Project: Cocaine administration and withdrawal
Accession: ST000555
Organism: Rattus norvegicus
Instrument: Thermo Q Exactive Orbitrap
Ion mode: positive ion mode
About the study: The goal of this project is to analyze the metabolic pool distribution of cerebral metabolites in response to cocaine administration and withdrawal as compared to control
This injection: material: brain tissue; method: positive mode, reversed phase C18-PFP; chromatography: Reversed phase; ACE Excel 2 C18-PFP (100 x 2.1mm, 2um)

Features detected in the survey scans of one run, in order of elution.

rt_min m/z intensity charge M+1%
3.22 809.1 8.9e4 - -
3.22 911.5 6.3e4 1 60
3.22 612.3 6.3e4 1 24
3.22 938.7 5.6e4 1 51
3.22 941.1 5.5e4 - -
3.22 495.3 4.8e4 - -
3.22 770.5 4.3e4 - -
3.22 583.7 4.2e4 - -
3.22 914.3 4.1e4 - -
3.22 764.7 3.8e4 - -
3.22 496.2 3.7e4 - -
3.22 704.4 3.7e4 - -
3.22 904.7 3.6e4 1 67
3.22 514.0 3.5e4 - -
3.23 705.8 7.4e4 1 44
3.23 729.1 7.0e4 - -
3.23 901.4 6.9e4 - -
3.23 604.5 5.7e4 - -
3.23 762.2 4.0e4 - -
3.23 900.2 4.0e4 - -
3.23 915.4 3.9e4 - -
3.23 611.3 3.4e4 - -
3.23 775.9 3.2e4 - -
3.23 728.1 3.2e4 - -
3.24 892.4 9.6e4 - -
3.24 897.8 5.3e4 - -
3.24 923.2 4.7e4 - -
3.24 759.2 4.5e4 - -
3.24 809.8 4.1e4 - -
3.24 962.1 3.8e4 1 59
3.24 847.4 3.1e4 - -
3.24 315.1 7.3e4 - -
3.24 222.3 5.9e4 - -
3.24 904.0 5.4e4 - -
3.24 720.5 4.5e4 - -
3.24 602.1 4.3e4 - -
3.24 758.6 4.2e4 - -
3.24 731.4 3.9e4 - -
3.24 316.2 3.4e4 - -
3.24 969.0 3.3e4 - -
